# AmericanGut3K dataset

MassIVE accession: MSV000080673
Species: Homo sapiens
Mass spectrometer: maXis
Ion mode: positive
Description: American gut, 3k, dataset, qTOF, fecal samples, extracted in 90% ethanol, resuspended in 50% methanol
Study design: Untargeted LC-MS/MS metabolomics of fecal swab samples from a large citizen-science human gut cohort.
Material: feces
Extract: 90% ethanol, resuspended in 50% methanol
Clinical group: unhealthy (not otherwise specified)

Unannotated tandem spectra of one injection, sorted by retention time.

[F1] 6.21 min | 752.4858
{"ms2": {"89.0576": 16, "133.0842": 22, "177.1111": 16, "227.1989": 18, "551.3044": 30, "749.4506": 172, "749.9521": 161, "750.4553": 70, "750.9655": 28, "752.4860": 1000}}

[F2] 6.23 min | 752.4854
{"ms2": {"133.0832": 27, "227.2002": 15, "551.3008": 32, "749.4515": 99, "749.9476": 85, "750.4553": 56, "750.9519": 16, "752.4854": 1000}}

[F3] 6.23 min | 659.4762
{"ms2": {"89.0580": 60, "133.0840": 63, "177.1105": 35, "227.1999": 1000, "228.2024": 162, "463.2519": 26, "641.4479": 89, "642.4510": 37, "659.4778": 147}}

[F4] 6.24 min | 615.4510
{"ms2": {"89.0583": 68, "133.0845": 67, "177.1112": 50, "227.1999": 1000, "228.2025": 151, "597.4210": 157, "598.4251": 52, "615.4518": 206}}

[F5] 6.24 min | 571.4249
{"ms2": {"89.0578": 32, "133.0838": 50, "177.1095": 28, "227.1994": 1000, "228.2030": 168, "553.3950": 130, "554.4004": 34, "571.4251": 86}}

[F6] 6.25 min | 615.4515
{"ms2": {"89.0580": 46, "133.0843": 53, "177.1110": 30, "227.1997": 1000, "228.2030": 152, "597.4208": 113, "598.4242": 44, "615.4508": 123}}

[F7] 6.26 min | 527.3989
{"ms2": {"89.0581": 33, "133.0847": 40, "227.1999": 1000, "228.2029": 154, "509.3684": 131, "510.3720": 42, "527.3965": 44}}

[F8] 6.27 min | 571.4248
{"ms2": {"89.0582": 51, "133.0843": 49, "177.1114": 25, "227.1994": 1000, "228.2033": 140, "553.3942": 162, "554.3969": 37, "571.4240": 74}}

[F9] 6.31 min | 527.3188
{"ms2": {"88.0829": 36, "89.0587": 86, "133.0844": 88, "165.0902": 86, "177.1118": 62, "199.1235": 71, "210.1157": 40, "211.1308": 94, "221.1367": 53, "227.1994": 1000, "228.2053": 266, "357.1900": 68, "365.1931": 49, "381.2543": 88, "382.2605": 42, "455.2529": 72, "455.7594": 35, "463.2896": 39, "509.3685": 212, "518.3307": 120, "525.2963": 105, "527.3227": 895}}

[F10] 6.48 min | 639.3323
{"ms2": {"85.0983": 46, "133.0828": 41, "133.0993": 36, "153.1264": 37, "209.1208": 30, "242.2940": 47, "257.2245": 85, "309.1833": 34, "399.2412": 77, "452.3362": 43, "459.2713": 60, "460.2793": 56, "517.3314": 42, "519.2938": 108, "520.2994": 54, "577.3302": 46, "578.3354": 31, "579.3160": 253, "580.3233": 58, "582.2695": 32, "637.3652": 193, "639.3386": 1000}}

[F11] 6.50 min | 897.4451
{"ms2": {"135.1133": 51, "157.1014": 53, "477.3062": 46, "537.3130": 56, "597.3454": 83, "656.3877": 50, "658.3666": 48, "659.3605": 44, "717.3718": 42, "777.4105": 64, "778.4193": 62, "833.4213": 43, "835.4455": 52, "837.4384": 88, "838.4322": 109, "870.4734": 56, "893.4401": 52, "893.5814": 60, "894.4880": 60, "895.4744": 266, "895.5906": 68, "897.4493": 1000}}

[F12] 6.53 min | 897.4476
{"ms2": {"119.0814": 34, "147.1177": 32, "157.0992": 39, "197.1317": 43, "265.1912": 30, "477.3114": 41, "537.3238": 55, "595.3785": 32, "597.3463": 33, "598.3403": 55, "655.3815": 33, "657.3788": 46, "658.3781": 44, "717.3888": 73, "777.4016": 73, "836.4355": 43, "837.4323": 99, "838.4395": 107, "894.4820": 33, "895.4609": 281, "895.5954": 49, "897.4492": 1000}}

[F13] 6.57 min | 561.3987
{"ms2": {"85.0613": 39, "87.0427": 40, "121.0611": 35, "133.1005": 45, "151.0959": 39, "177.1078": 41, "177.1669": 45, "186.9071": 34, "191.1422": 34, "209.7645": 36, "289.1849": 34, "312.2120": 34, "319.2582": 108, "320.2298": 43, "333.2204": 34, "334.2239": 41, "335.2709": 40, "505.2702": 49, "506.9254": 33, "521.3180": 41, "559.3336": 74, "561.3995": 1000}}

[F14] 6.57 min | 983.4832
{"ms2": {"169.1018": 70, "281.1876": 62, "334.1855": 65, "599.4059": 65, "621.3721": 70, "623.3702": 103, "683.3644": 84, "684.3815": 77, "743.3985": 150, "801.4482": 92, "803.4140": 118, "863.4545": 171, "864.4438": 91, "921.4690": 63, "922.5098": 82, "923.4716": 222, "924.4657": 128, "925.4781": 70, "975.8495": 63, "981.4977": 403, "981.6469": 96, "983.4861": 1000}}

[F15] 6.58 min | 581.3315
{"ms2": {"133.0856": 99, "134.1078": 99, "137.1306": 78, "220.1248": 86, "241.2209": 107, "243.9550": 78, "257.2505": 78, "352.7496": 88, "401.2748": 321, "413.1640": 94, "443.3331": 88, "461.2872": 481, "462.2935": 144, "518.0421": 86, "521.3099": 645, "522.3065": 286, "530.3196": 94, "576.9251": 91, "578.8412": 88, "579.1990": 96, "579.3519": 460, "581.3356": 1000}}

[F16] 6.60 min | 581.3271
{"ms2": {"89.0566": 45, "123.1123": 57, "133.0818": 89, "167.1407": 45, "177.1060": 59, "280.1680": 45, "301.1032": 44, "308.9438": 48, "367.2074": 56, "394.7665": 50, "401.2662": 207, "402.2670": 88, "408.7636": 82, "461.2882": 266, "467.2206": 107, "486.3761": 57, "519.2830": 54, "521.3076": 257, "522.3138": 159, "579.3536": 350, "579.5800": 45, "581.3337": 1000}}

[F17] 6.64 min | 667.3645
{"ms2": {"139.0239": 47, "146.1005": 45, "175.1460": 56, "187.1481": 72, "213.0599": 43, "321.2551": 43, "355.1975": 44, "427.2894": 83, "457.9285": 48, "485.3129": 104, "487.3095": 128, "488.2997": 67, "547.3221": 120, "605.3644": 124, "607.3503": 462, "608.3521": 75, "652.5021": 47, "663.4772": 71, "664.3874": 51, "664.4876": 56, "665.3935": 278, "667.3695": 1000}}

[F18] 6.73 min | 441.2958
{"ms2": {"84.0798": 100, "115.0375": 94, "133.0997": 94, "135.1167": 88, "165.0895": 88, "170.1026": 59, "186.9512": 65, "189.1600": 76, "203.1754": 59, "251.1786": 121, "285.1880": 71, "287.2027": 100, "305.2560": 62, "355.9010": 97, "403.2395": 100, "403.3392": 76, "406.9550": 62, "417.2099": 68, "432.8164": 76, "435.5031": 85, "439.2757": 168, "441.2965": 1000}}

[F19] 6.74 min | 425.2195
{"ms2": {"109.0983": 64, "117.0860": 86, "128.0598": 83, "140.9938": 70, "182.9956": 86, "267.1763": 89, "282.1448": 73, "296.1680": 77, "305.2529": 54, "324.3248": 355, "383.2143": 64, "422.3874": 64, "423.3607": 51, "423.3888": 51, "425.2177": 1000}}

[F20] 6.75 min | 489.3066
{"ms2": {"89.0616": 47, "133.0899": 53, "144.0742": 83, "166.0874": 133, "172.1185": 52, "177.1101": 63, "188.1034": 48, "227.2015": 142, "233.2299": 58, "255.2313": 499, "256.2320": 126, "272.1822": 46, "314.3682": 51, "411.3127": 44, "413.2938": 205, "414.2987": 59, "426.2962": 48, "486.2861": 65, "486.8503": 48, "487.3050": 92, "487.3603": 1000, "489.3052": 777}}

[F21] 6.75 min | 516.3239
{"ms2": {"77.0581": 92, "95.0827": 99, "117.0890": 66, "133.0852": 109, "134.0893": 99, "145.0977": 69, "166.0902": 71, "177.1053": 69, "188.1004": 69, "207.0532": 69, "227.1981": 71, "233.1770": 79, "236.1508": 99, "315.1365": 109, "340.1421": 86, "367.1483": 69, "371.2946": 107, "389.2436": 69, "493.2017": 89, "497.2832": 69, "504.2822": 79, "516.3204": 1000}}

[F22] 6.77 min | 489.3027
{"ms2": {"80.9445": 76, "115.1163": 107, "123.1153": 128, "137.1304": 131, "139.0782": 98, "144.0763": 85, "149.1294": 90, "166.0879": 109, "177.1169": 120, "188.0770": 107, "188.1006": 87, "233.2174": 115, "255.2287": 495, "256.2335": 120, "293.2526": 101, "354.3365": 101, "373.2699": 90, "461.6697": 76, "467.2543": 98, "486.3134": 79, "487.3600": 910, "489.2972": 1000}}

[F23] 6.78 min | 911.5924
{"ms2": {"87.0416": 20, "89.0590": 25, "255.2274": 102, "256.2353": 36, "257.2392": 25, "283.2591": 80, "375.2491": 21, "377.2580": 27, "426.3792": 21, "555.3589": 28, "662.4385": 20, "683.3699": 19, "792.4891": 26, "849.4421": 54, "907.6426": 85, "908.5475": 23, "908.6426": 43, "908.7738": 35, "908.9711": 22, "909.4529": 84, "909.5640": 38, "911.5942": 1000}}

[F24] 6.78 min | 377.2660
{"ms2": {"123.1158": 59, "131.0813": 47, "133.0833": 52, "136.9970": 34, "142.0487": 30, "149.0094": 30, "151.0033": 56, "155.0812": 32, "183.1714": 36, "195.1353": 102, "242.9342": 52, "283.2600": 41, "294.0370": 41, "299.1895": 41, "299.2285": 34, "345.1372": 52, "357.2553": 34, "375.2303": 34, "375.2492": 36, "375.3593": 34, "377.2674": 1000}}

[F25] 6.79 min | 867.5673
{"ms2": {"144.0779": 6, "212.2143": 6, "255.2340": 60, "256.2332": 35, "257.2326": 8, "295.1490": 6, "299.2583": 6, "315.2013": 6, "375.1962": 5, "627.3767": 5, "639.3549": 11, "657.3572": 7, "793.5532": 7, "846.5967": 8, "863.4620": 8, "863.5173": 9, "863.6138": 53, "864.5288": 13, "864.6144": 37, "865.5197": 6, "865.6308": 16, "867.5693": 1000}}

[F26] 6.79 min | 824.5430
{"ms2": {"255.2320": 20, "256.2385": 31, "595.3362": 17, "703.3985": 20, "820.5817": 48, "821.5156": 15, "821.5912": 24, "823.0283": 14, "824.5439": 1000}}

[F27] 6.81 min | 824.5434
{"ms2": {"255.2337": 30, "256.2365": 35, "595.3300": 22, "763.4037": 12, "820.5890": 27, "824.5428": 1000}}

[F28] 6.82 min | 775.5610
{"ms2": {"89.0572": 66, "133.0841": 78, "177.1091": 69, "255.2316": 1000, "256.2343": 182, "257.2383": 42, "551.3027": 49, "757.5349": 105, "758.5310": 28, "775.5598": 314}}

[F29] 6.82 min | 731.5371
{"ms2": {"87.0422": 20, "89.0576": 42, "133.0849": 69, "177.1118": 40, "255.2309": 1000, "256.2346": 187, "257.2353": 24, "507.2770": 26, "713.5068": 69, "731.5358": 156}}

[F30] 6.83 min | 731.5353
{"ms2": {"89.0572": 61, "133.0821": 36, "255.2310": 1000, "256.2342": 208, "257.2385": 20, "507.2791": 23, "713.5034": 106, "714.5070": 48, "731.5349": 281}}

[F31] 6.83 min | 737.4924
{"ms2": {"735.4872": 1000, "737.4935": 105}}

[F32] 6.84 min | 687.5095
{"ms2": {"89.0578": 28, "133.0836": 50, "177.1119": 43, "255.2310": 1000, "256.2340": 219, "669.4787": 76, "670.4847": 32, "687.5090": 190}}

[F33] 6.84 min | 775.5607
{"ms2": {"89.0578": 35, "133.0831": 65, "177.1107": 34, "255.2303": 1000, "256.2327": 150, "551.3043": 29, "757.5325": 67, "775.5625": 91}}

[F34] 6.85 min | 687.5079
{"ms2": {"89.0578": 47, "133.0844": 58, "177.1125": 27, "255.2310": 1000, "256.2350": 188, "257.2365": 24, "669.4792": 129, "670.4797": 48, "687.5079": 244}}

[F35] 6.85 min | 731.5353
{"ms2": {"89.0585": 54, "133.0840": 101, "177.1121": 42, "255.2313": 1000, "256.2346": 198, "713.5093": 57, "731.5349": 156}}

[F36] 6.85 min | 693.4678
{"ms2": {"691.4617": 1000, "693.4681": 110}}

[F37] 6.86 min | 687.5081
{"ms2": {"89.0583": 60, "133.0844": 65, "177.1095": 25, "255.2305": 1000, "256.2340": 173, "463.2494": 28, "669.4806": 118, "670.4814": 45, "687.5083": 273}}

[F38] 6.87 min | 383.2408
{"ms2": {"76.0509": 26, "86.9734": 46, "95.0173": 24, "95.0881": 20, "123.1120": 20, "130.0480": 26, "145.1296": 20, "160.1218": 23, "195.0937": 15, "213.1600": 28, "227.0470": 22, "312.0628": 30, "313.0832": 19, "342.1833": 16, "350.1668": 39, "356.7773": 15, "381.1826": 40, "381.2654": 53, "381.2936": 38, "381.3315": 24, "381.6526": 18, "383.2390": 1000}}

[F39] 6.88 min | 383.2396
{"ms2": {"93.0654": 39, "94.0286": 68, "95.0836": 55, "103.0346": 52, "119.0822": 55, "120.0554": 50, "128.1045": 52, "133.0981": 41, "137.1312": 46, "141.0686": 79, "145.1327": 94, "147.1106": 61, "148.1169": 59, "163.1455": 55, "171.1157": 48, "203.1751": 41, "311.8035": 59, "354.6835": 57, "365.2975": 46, "381.1895": 50, "381.2903": 48, "383.2417": 1000}}

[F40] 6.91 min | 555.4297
{"ms2": {"89.0595": 23, "133.0831": 34, "255.2309": 1000, "256.2346": 228, "537.3990": 177, "538.4037": 38, "553.3367": 25, "555.4287": 59}}

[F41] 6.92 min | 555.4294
{"ms2": {"89.0572": 27, "133.0862": 31, "255.2312": 1000, "256.2342": 179, "537.3994": 157, "538.4042": 47, "553.3358": 23, "555.4311": 44}}

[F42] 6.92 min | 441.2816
{"ms2": {"104.9379": 29, "106.0396": 35, "151.1441": 25, "163.1481": 21, "171.1380": 27, "177.1233": 29, "210.1156": 35, "253.0634": 20, "257.2365": 23, "259.2437": 24, "261.2522": 34, "263.8053": 22, "294.6875": 22, "315.1089": 25, "324.2915": 26, "330.9933": 21, "384.2788": 32, "416.1899": 25, "438.3779": 22, "438.5145": 40, "439.3042": 47, "441.2817": 1000}}

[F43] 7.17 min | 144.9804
{"ms2": {"121.9646": 1000, "123.9657": 26, "131.9602": 439, "144.9803": 341}}

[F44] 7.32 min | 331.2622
{"ms2": {"81.0706": 160, "97.0985": 103, "123.1141": 139, "131.0900": 130, "133.0988": 139, "135.1181": 157, "137.1334": 100, "149.1395": 115, "163.1076": 100, "177.9811": 118, "207.1357": 136, "221.1537": 157, "245.1523": 100, "247.1718": 112, "249.1837": 112, "257.1944": 100, "261.1876": 133, "290.2175": 133, "329.1515": 175, "329.1800": 103, "329.2427": 97, "331.2655": 1000}}

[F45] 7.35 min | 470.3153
{"ms2": {"89.0589": 209, "95.0828": 124, "133.0845": 183, "144.0770": 216, "151.1497": 163, "166.0884": 157, "168.1425": 190, "177.1071": 157, "218.9428": 124, "243.1506": 209, "256.2298": 137, "282.3139": 157, "283.2629": 1000, "284.2745": 144, "331.2687": 144, "377.2303": 137, "389.3307": 203, "397.2478": 196, "419.2224": 137, "439.2641": 144, "452.4419": 124, "470.3164": 490}}

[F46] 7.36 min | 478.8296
{"ms2": {"95.0837": 184, "98.9785": 177, "109.0974": 142, "181.1228": 199, "199.1712": 199, "239.2382": 128, "242.2830": 184, "255.2349": 142, "260.1294": 163, "269.1293": 199, "273.2117": 177, "283.2621": 1000, "284.2717": 482, "285.2718": 163, "287.1415": 213, "325.2133": 184, "353.2357": 149, "390.1858": 213, "456.7647": 206, "462.2299": 184, "467.8204": 199, "476.4279": 128}}

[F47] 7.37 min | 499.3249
{"ms2": {"123.0773": 64, "158.0660": 57, "169.1240": 82, "171.1273": 57, "189.1649": 101, "194.0536": 60, "194.1100": 73, "217.1027": 60, "231.2085": 55, "241.1900": 60, "261.1699": 50, "277.1307": 53, "283.2497": 62, "297.1969": 60, "316.2781": 69, "341.3073": 57, "443.3209": 60, "457.2743": 69, "478.2488": 76, "496.2911": 80, "496.4162": 60, "499.3278": 1000}}

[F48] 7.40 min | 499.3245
{"ms2": {"81.0696": 100, "137.1298": 100, "153.0001": 69, "157.1211": 69, "164.1465": 88, "177.1103": 66, "253.2113": 128, "256.2409": 66, "269.7899": 116, "395.2079": 66, "436.3089": 69, "438.3464": 72, "441.2945": 84, "445.2643": 78, "450.0082": 72, "457.3572": 88, "481.2275": 69, "481.3779": 78, "482.4275": 59, "496.3321": 84, "496.4773": 94, "499.3228": 1000}}

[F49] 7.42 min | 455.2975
{"ms2": {"109.0866": 79, "120.0806": 194, "121.0992": 69, "125.0355": 135, "127.0112": 105, "133.1039": 92, "168.0903": 76, "186.1367": 89, "240.2666": 82, "250.0420": 128, "256.2338": 164, "261.2557": 66, "270.3181": 66, "283.2609": 89, "285.8156": 72, "354.1452": 82, "360.1183": 105, "410.3495": 92, "413.0350": 79, "435.3167": 86, "452.4245": 76, "455.2960": 1000}}

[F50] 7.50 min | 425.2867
{"ms2": {"101.0565": 30, "133.0986": 40, "149.1238": 37, "189.0876": 34, "211.0921": 42, "218.0259": 44, "221.1372": 23, "283.2629": 25, "305.2754": 31, "355.1584": 32, "356.6925": 37, "423.2036": 27, "425.2899": 1000}}

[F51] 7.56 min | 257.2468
{"ms2": {"83.0832": 87, "86.0609": 65, "89.0575": 189, "103.0732": 161, "109.1037": 48, "125.0909": 65, "135.1151": 54, "145.1200": 124, "146.0650": 101, "175.0634": 99, "186.0541": 73, "189.0779": 51, "196.1399": 121, "241.1626": 59, "257.2502": 1000}}

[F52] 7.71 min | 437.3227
{"ms2": {"83.0851": 17, "95.0866": 17, "98.9819": 233, "99.0757": 19, "99.1119": 11, "123.1153": 9, "152.1456": 7, "153.1084": 10, "165.1655": 13, "177.1603": 8, "189.0516": 9, "241.7368": 13, "267.1653": 16, "267.8648": 14, "271.1633": 10, "289.2192": 9, "349.2094": 12, "377.2763": 12, "437.3254": 1000}}

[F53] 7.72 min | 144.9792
{"ms2": {"121.9644": 1000, "122.9678": 43, "123.9652": 36, "131.9612": 303, "144.9811": 208}}

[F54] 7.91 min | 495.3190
{"ms2": {"98.9823": 200, "133.0840": 29, "133.1028": 39, "155.0975": 38, "167.1801": 41, "177.1140": 49, "210.1192": 66, "221.1437": 39, "239.1683": 36, "267.1704": 73, "291.1884": 27, "291.3078": 37, "311.2171": 27, "311.2944": 220, "312.2939": 68, "453.3338": 31, "455.2827": 27, "484.8302": 39, "493.2110": 30, "493.2490": 29, "493.4585": 31, "495.3225": 1000}}

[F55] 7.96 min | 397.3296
{"ms2": {"142.0765": 68, "157.9850": 64, "175.0159": 68, "183.1064": 55, "215.0740": 61, "236.0081": 57, "362.7170": 41, "395.2042": 68, "395.2768": 68, "395.3316": 41, "395.3707": 41, "395.7651": 66, "397.3294": 1000}}

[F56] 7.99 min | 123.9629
{"ms2": {"113.9640": 387, "123.9639": 1000}}

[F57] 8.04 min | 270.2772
{"ms2": {"85.0976": 57, "113.1298": 53, "138.1095": 53, "235.2065": 51, "253.2713": 49, "270.2809": 1000}}

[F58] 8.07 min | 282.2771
{"ms2": {"93.0667": 584, "96.0866": 944, "97.0998": 666, "123.0774": 917, "128.1017": 889, "146.0641": 917, "159.1206": 889, "169.1517": 556, "177.7922": 445, "223.1248": 639, "225.1598": 834, "239.2319": 556, "241.8571": 1000, "264.2279": 722}}

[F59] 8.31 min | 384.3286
{"ms2": {"87.0420": 73, "96.0777": 56, "98.0944": 86, "111.0773": 137, "135.1127": 71, "147.0808": 51, "148.1089": 51, "167.1240": 53, "177.9810": 56, "183.1740": 48, "203.1022": 46, "205.1561": 58, "243.9433": 51, "301.9268": 51, "322.3118": 61, "338.3369": 116, "339.3280": 58, "341.1995": 63, "345.3212": 53, "375.2031": 99, "382.4323": 111, "384.3306": 1000}}

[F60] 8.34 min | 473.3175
{"ms2": {"98.9848": 70, "119.0835": 23, "134.1377": 26, "147.1170": 66, "173.0367": 64, "199.1626": 32, "249.0647": 368, "250.0691": 106, "283.2741": 29, "305.1298": 412, "306.1056": 27, "306.1310": 68, "361.1525": 74, "361.1908": 830, "362.1934": 173, "417.2538": 606, "418.2605": 115, "419.2606": 37, "429.3773": 35, "439.8159": 25, "471.3224": 92, "473.3195": 1000}}
